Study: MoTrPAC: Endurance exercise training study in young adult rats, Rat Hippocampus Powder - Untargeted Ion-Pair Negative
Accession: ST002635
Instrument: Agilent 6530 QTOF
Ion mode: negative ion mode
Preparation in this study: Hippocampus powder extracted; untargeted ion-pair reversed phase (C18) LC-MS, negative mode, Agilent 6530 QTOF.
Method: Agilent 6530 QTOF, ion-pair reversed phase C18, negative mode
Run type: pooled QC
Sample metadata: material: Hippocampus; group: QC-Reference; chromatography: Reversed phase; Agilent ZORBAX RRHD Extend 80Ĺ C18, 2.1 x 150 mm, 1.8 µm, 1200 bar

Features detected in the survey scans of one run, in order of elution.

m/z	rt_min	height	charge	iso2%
987.057	13.94	8.4e2	-	-
687.018	13.94	8.3e2	-	-
941.046	13.94	7.2e2	-	-
817.045	13.95	1.2e3	-	-
870.044	13.95	1.1e3	-	-
1109.055	13.95	1.1e3	-	-
1141.046	13.95	9.5e2	-	-
849.044	13.95	9.4e2	-	-
792.058	13.95	9.2e2	-	-
885.037	13.95	7.1e2	-	-
411.250	13.97	2.3e3	-	-
864.080	13.97	1.4e3	-	-
1169.045	13.97	1.2e3	1	-
1093.061	13.97	1.2e3	-	-
777.031	13.97	1.1e3	1	-
1063.049	13.97	1.0e3	-	-
675.022	13.97	9.7e2	-	-
929.045	13.97	6.9e2	-	-
974.082	13.97	6.3e2	-	-
1137.056	13.99	1.3e3	-	-
788.043	13.99	1.2e3	-	-
1071.045	13.99	1.1e3	-	-
814.068	13.99	1.1e3	-	-
894.069	13.99	1.1e3	-	-
1117.045	13.99	1.0e3	-	-
1107.062	13.99	9.4e2	-	-
1068.055	13.99	9.3e2	-	-
1075.070	13.99	8.2e2	-	-
711.034	13.99	7.9e2	-	-
906.068	13.99	7.7e2	-	-
486.259	13.99	6.8e2	-	-
854.056	14.00	1.2e3	-	-
1081.070	14.00	9.0e2	-	-
926.076	14.00	7.5e2	-	-
887.059	14.00	7.2e2	-	-
843.060	14.00	7.1e2	-	-
1174.070	14.00	6.9e2	-	-
401.899	14.02	2.4e3	-	-
1097.055	14.02	1.1e3	-	-
1113.062	14.02	1.0e3	-	-
904.054	14.02	9.7e2	-	-
1145.047	14.02	9.6e2	-	-
1192.091	14.02	8.5e2	-	-
820.058	14.02	8.2e2	-	-
823.039	14.02	7.4e2	-	-
402.299	14.02	6.9e2	-	-
1095.049	14.04	1.2e3	-	-
950.066	14.04	1.0e3	-	-
497.165	14.04	9.5e2	-	-
774.070	14.04	8.8e2	-	-
810.056	14.04	8.1e2	-	-
846.040	14.04	7.5e2	-	-
860.052	14.04	7.3e2	-	-
390.311	14.04	7.1e2	-	-
1129.059	14.05	1.3e3	-	-
1141.061	14.05	1.2e3	-	-
1005.047	14.05	9.2e2	-	-
1112.081	14.05	8.3e2	-	-
1195.053	14.07	1.6e3	-	-
1069.045	14.07	1.3e3	-	-
1051.047	14.07	1.2e3	-	-
1065.047	14.07	1.1e3	-	-
792.046	14.07	1.1e3	-	-
993.042	14.07	9.6e2	-	-
1190.078	14.07	8.7e2	-	-
1108.068	14.07	8.4e2	-	-
469.028	14.07	8.2e2	-	-
968.060	14.07	7.3e2	-	-
838.043	14.07	7.0e2	-	-
1139.061	14.09	2.0e3	-	-
1129.046	14.09	1.5e3	-	-
1029.034	14.09	1.4e3	-	-
1007.052	14.09	1.2e3	-	-
948.054	14.09	9.8e2	1	-
932.050	14.09	9.1e2	-	-
941.030	14.09	7.7e2	-	-
883.039	14.09	7.2e2	-	-
987.056	14.10	1.3e3	-	-
1017.054	14.10	9.8e2	-	-
1164.056	14.10	9.2e2	-	-
768.051	14.10	7.0e2	-	-
595.995	14.10	6.4e2	-	-
1138.061	14.12	1.5e3	-	-
1143.052	14.12	1.3e3	-	-
1187.045	14.12	1.3e3	-	-
1184.070	14.12	1.1e3	-	-
996.040	14.12	1.1e3	-	-
1033.052	14.12	1.0e3	-	-
995.048	14.12	1.0e3	-	-
1026.061	14.12	9.2e2	-	-
977.046	14.12	8.8e2	-	-
556.978	14.12	8.6e2	-	-
1060.065	14.12	8.4e2	-	-
897.033	14.12	7.7e2	-	-
963.043	14.12	7.6e2	-	-
947.043	14.12	7.0e2	-	-
1119.050	14.14	1.8e3	-	-
1079.041	14.14	1.6e3	-	-
1096.066	14.14	1.4e3	-	-
1158.077	14.14	1.3e3	-	-
1031.038	14.14	1.3e3	-	-
1018.058	14.14	1.2e3	-	-
1048.059	14.14	1.2e3	-	-
991.044	14.14	1.1e3	-	-
922.055	14.14	1.0e3	-	-
826.029	14.14	1.0e3	-	-
1058.056	14.14	9.8e2	-	-
990.063	14.14	9.5e2	-	-
1074.051	14.14	9.3e2	-	-
955.038	14.14	9.3e2	-	-
920.055	14.14	7.1e2	-	-
923.038	14.14	7.1e2	-	-
945.021	14.14	6.6e2	-	-
1071.045	14.15	1.6e3	-	-
1175.048	14.15	1.6e3	1	-
1053.040	14.15	1.5e3	-	-
1099.045	14.15	1.4e3	-	-
1027.042	14.15	1.4e3	-	-
544.279	14.15	1.3e3	-	-
1122.065	14.15	1.1e3	-	-
987.030	14.15	1.1e3	-	-
494.332	14.15	1.0e3	-	-
935.035	14.15	9.8e2	-	-
1011.024	14.15	9.3e2	-	-
963.024	14.15	9.2e2	-	-
938.055	14.15	8.6e2	-	-
959.037	14.15	7.8e2	-	-
1173.060	14.17	1.6e3	-	-
1093.042	14.17	1.6e3	-	-
1137.045	14.17	1.4e3	-	-
1109.040	14.17	1.4e3	-	-
1105.038	14.17	1.4e3	-	-
1061.040	14.17	1.3e3	-	-
1049.049	14.17	1.3e3	1	-
1064.052	14.17	1.3e3	-	-
1011.041	14.17	1.3e3	-	-
1005.037	14.17	1.2e3	-	-
999.043	14.17	1.2e3	-	-
1095.049	14.17	1.2e3	-	-
1078.060	14.17	1.0e3	-	-
929.029	14.17	8.4e2	-	-
915.038	14.17	7.7e2	-	-
1179.057	14.19	2.3e3	-	-
1191.057	14.19	1.8e3	-	-
1147.055	14.19	1.8e3	-	-
1152.059	14.19	1.5e3	-	-
974.039	14.19	1.3e3	-	-
1194.066	14.19	1.3e3	-	-
1070.057	14.19	1.2e3	-	-
407.266	14.19	1.2e3	-	-
1014.061	14.19	1.2e3	-	-
586.328	14.19	1.1e3	-	-
907.036	14.19	1.1e3	1	-
976.042	14.19	1.1e3	-	-
982.076	14.19	1.0e3	-	-
970.047	14.19	9.8e2	-	-
910.047	14.19	8.2e2	-	-
957.026	14.19	7.4e2	-	-
882.035	14.20	6.9e2	-	-
875.018	14.20	6.7e2	-	-
1045.095	14.20	6.6e2	-	-
914.034	14.20	6.1e2	-	-
1167.058	14.22	2.0e3	-	-
1171.051	14.22	2.0e3	1	-
1117.049	14.22	1.9e3	-	-
1125.042	14.22	1.9e3	-	-
472.259	14.22	1.8e3	-	-
1181.052	14.22	1.8e3	-	-
1062.055	14.22	1.8e3	-	-
1142.065	14.22	1.5e3	-	-
1159.050	14.22	1.5e3	-	-
1101.049	14.22	1.5e3	-	-
1187.062	14.22	1.5e3	1	110
1098.050	14.22	1.5e3	-	-
1156.061	14.22	1.3e3	-	-
1088.060	14.22	1.3e3	-	-
415.354	14.22	1.3e3	-	-
1160.070	14.22	1.2e3	-	-
960.047	14.22	1.2e3	-	-
971.039	14.22	1.1e3	1	92
911.016	14.22	1.1e3	-	-
1015.042	14.22	1.1e3	-	-
993.033	14.22	1.0e3	-	-
974.054	14.22	9.5e2	-	-
916.056	14.22	8.8e2	-	-
921.027	14.22	8.4e2	-	-
834.043	14.22	8.1e2	-	-
389.309	14.24	2.1e3	-	-
1136.058	14.24	2.0e3	-	-
808.596	14.24	1.8e3	1	48
1141.044	14.24	1.8e3	1	109
1112.059	14.24	1.8e3	-	-
1131.051	14.24	1.8e3	-	-
1177.047	14.24	1.7e3	-	-
1039.032	14.24	1.7e3	-	-
1165.057	14.24	1.7e3	-	-
1041.039	14.24	1.6e3	1	75
1075.046	14.24	1.6e3	1	-
1145.051	14.24	1.6e3	-	-
1068.048	14.24	1.6e3	-	-
1113.046	14.24	1.6e3	-	-
1084.053	14.24	1.6e3	1	-
1089.042	14.24	1.5e3	1	98
1161.052	14.24	1.5e3	-	-
1067.045	14.24	1.4e3	-	-
1104.055	14.24	1.4e3	-	-
1092.061	14.24	1.3e3	-	-
1023.040	14.24	1.3e3	-	-
1037.045	14.24	1.3e3	-	-
1100.064	14.24	1.3e3	-	-
1106.055	14.24	1.3e3	-	-
1002.044	14.24	1.2e3	-	-
1009.041	14.24	1.2e3	-	-
1001.030	14.24	1.1e3	-	-
958.051	14.24	9.9e2	-	-
485.278	14.24	9.7e2	-	-
997.035	14.24	9.1e2	-	-
975.037	14.24	8.3e2	-	-
141.017	14.24	7.4e2	-	-
950.047	14.24	7.2e2	-	-
1183.053	14.25	2.1e3	1	-
1175.066	14.25	1.8e3	-	-
1139.046	14.25	1.8e3	-	-
1133.052	14.25	1.7e3	-	-
1080.053	14.25	1.7e3	1	65
1124.055	14.25	1.6e3	-	-
1163.058	14.25	1.6e3	-	-
1035.036	14.25	1.6e3	-	-
1174.057	14.25	1.5e3	-	-
1063.045	14.25	1.5e3	-	-
1149.050	14.25	1.5e3	1	-
1060.052	14.25	1.5e3	-	-
1030.044	14.25	1.5e3	-	-
1026.051	14.25	1.5e3	-	-
542.317	14.25	1.4e3	-	-
1057.043	14.25	1.4e3	-	-
1052.054	14.25	1.4e3	-	-
985.021	14.25	1.2e3	-	-
1022.045	14.25	1.2e3	-	-
512.309	14.25	1.2e3	-	-
1019.036	14.25	1.1e3	-	-
1051.022	14.25	1.1e3	-	-
545.284	14.25	9.4e2	-	-
886.043	14.25	9.2e2	-	-
1124.210	14.25	9.0e2	-	-
910.995	14.25	8.8e2	-	-
962.031	14.27	1.5e3	-	-
1046.056	14.27	1.4e3	-	-
1126.064	14.27	1.2e3	-	-
486.265	14.27	1.1e3	-	-
926.027	14.27	9.4e2	-	-
932.042	14.27	7.1e2	-	-
100.933	14.27	6.8e2	-	-
902.035	14.27	6.6e2	-	-
955.013	14.29	1.1e3	-	-
571.836	14.30	1.9e3	-	-
868.036	14.30	1.7e3	-	-
1087.010	14.30	1.7e3	1	-
1044.021	14.30	1.7e3	-	-
1167.018	14.30	1.7e3	-	-
1185.003	14.30	1.6e3	-	-
1180.022	14.30	1.6e3	1	91
1191.011	14.30	1.5e3	-	-
1151.012	14.30	1.4e3	-	-
1048.023	14.30	1.4e3	-	-
1041.004	14.30	1.3e3	-	-
1067.019	14.30	1.3e3	-	-
1109.004	14.30	1.2e3	-	-
1002.017	14.30	1.2e3	-	-
1011.008	14.30	1.1e3	-	-
908.022	14.30	7.8e2	-	-
556.961	14.30	6.2e2	-	-
1038.003	14.32	2.3e3	-	-
1138.033	14.32	1.9e3	-	-
1129.013	14.32	1.8e3	1	-
1169.022	14.32	1.7e3	1	-
316.911	14.32	1.6e3	-	-
1004.021	14.32	1.6e3	-	-
1107.016	14.32	1.5e3	-	-
1034.019	14.32	1.5e3	-	-
1059.001	14.32	1.5e3	-	-
1121.013	14.32	1.5e3	-	-
1082.016	14.32	1.5e3	1	-
1020.022	14.32	1.4e3	1	102
970.019	14.32	1.4e3	-	-
1076.016	14.32	1.4e3	-	-
1098.015	14.32	1.4e3	-	-
1179.027	14.32	1.3e3	-	-
1014.015	14.32	1.3e3	-	-
1050.028	14.32	1.3e3	-	-
1027.013	14.32	1.2e3	-	-
1070.020	14.32	1.2e3	-	-
1024.017	14.32	1.1e3	-	-
920.004	14.32	8.8e2	-	-
936.037	14.32	8.5e2	-	-
553.989	14.32	7.2e2	-	-
544.264	14.34	2.0e3	1	-
1143.015	14.34	1.9e3	-	-
1177.013	14.34	1.8e3	-	-
1094.022	14.34	1.7e3	-	-
1154.016	14.34	1.6e3	-	-
1163.008	14.34	1.6e3	-	-
1165.015	14.34	1.5e3	-	-
1141.006	14.34	1.5e3	-	-
1189.012	14.34	1.4e3	1	-
968.004	14.34	1.2e3	-	-
940.009	14.34	1.0e3	-	-
727.571	14.34	6.6e2	-	-
1197.027	14.35	2.1e3	-	-
1192.028	14.35	1.8e3	1	-
496.297	14.35	1.8e3	-	-
1152.023	14.35	1.8e3	-	-
1186.036	14.35	1.8e3	-	-
1172.040	14.35	1.7e3	-	-
1118.026	14.35	1.7e3	1	-
1168.035	14.35	1.6e3	-	-
1196.027	14.35	1.6e3	-	-
1145.007	14.35	1.6e3	-	-
1116.022	14.35	1.5e3	-	-
1093.016	14.35	1.5e3	-	-
1068.028	14.35	1.5e3	-	-
1047.010	14.35	1.2e3	-	-
985.999	14.35	1.2e3	-	-
958.005	14.35	1.2e3	1	103
485.263	14.35	1.1e3	-	-
1042.999	14.35	1.0e3	-	-
950.994	14.35	1.0e3	-	-
950.013	14.35	9.2e2	-	-
546.246	14.35	8.9e2	-	-
942.016	14.35	8.2e2	1	-
936.995	14.35	7.7e2	-	-
557.304	14.35	7.0e2	-	-
1030.018	14.37	1.5e3	1	97
1136.038	14.37	1.5e3	-	-
997.019	14.37	1.3e3	-	-
551.312	14.37	8.2e2	-	-
947.009	14.37	8.1e2	-	-
900.020	14.37	7.0e2	-	-
1066.017	14.39	1.9e3	-	-
1126.021	14.39	1.8e3	-	-
1157.017	14.39	1.8e3	1	92
1111.029	14.39	1.8e3	1	-
1148.024	14.39	1.8e3	-	-
1134.022	14.39	1.7e3	-	-
1124.027	14.39	1.7e3	-	-
1056.018	14.39	1.6e3	-	-
1128.023	14.39	1.6e3	-	-
1110.017	14.39	1.5e3	-	-
1078.020	14.39	1.5e3	-	-
1106.024	14.39	1.4e3	-	-
750.386	14.39	1.4e3	-	-
994.009	14.39	1.4e3	-	-
974.011	14.39	1.2e3	-	-
1014.993	14.39	1.2e3	-	-
1095.012	14.39	1.2e3	-	-
407.255	14.39	1.1e3	-	-
930.013	14.39	1.1e3	-	-
498.289	14.39	1.1e3	-	-
894.005	14.39	9.4e2	-	-
115.918	14.39	8.2e2	-	-
1022.014	14.40	1.8e3	1	-
1042.005	14.40	1.7e3	-	-
1072.016	14.40	1.7e3	1	-
1028.010	14.40	1.5e3	-	-
1161.023	14.40	1.4e3	-	-
1153.024	14.40	1.4e3	-	-
1124.999	14.40	1.3e3	-	-
1127.004	14.40	1.3e3	-	-
1045.003	14.40	1.3e3	-	-
972.009	14.40	1.3e3	-	-
1085.017	14.40	1.3e3	-	-
1017.011	14.40	1.2e3	-	-
988.015	14.40	1.1e3	-	-
912.002	14.40	1.1e3	-	-
468.096	14.40	1.1e3	-	-
934.009	14.40	1.0e3	-	-
931.997	14.40	9.9e2	-	-
1006.998	14.40	9.9e2	-	-
994.996	14.40	9.5e2	-	-
1188.175	14.40	9.3e2	-	-
914.004	14.40	9.0e2	1	-
945.003	14.40	8.0e2	-	-
955.028	14.40	7.6e2	-	-
1080.022	14.42	1.7e3	-	-
1088.994	14.42	1.6e3	-	-
1188.048	14.42	1.6e3	-	-
1036.015	14.42	1.6e3	-	-
1142.021	14.42	1.6e3	-	-
1127.127	14.42	1.5e3	1	-
1194.050	14.42	1.5e3	-	-
1092.015	14.42	1.4e3	-	-
1018.017	14.42	1.4e3	-	-
957.185	14.42	1.4e3	-	-
1012.023	14.42	1.4e3	-	-
542.301	14.42	1.3e3	-	-
1029.028	14.42	1.3e3	1	-
586.315	14.42	1.3e3	-	-
993.006	14.42	1.2e3	-	-
299.145	14.42	9.2e2	-	-
481.289	14.42	7.6e2	-	-
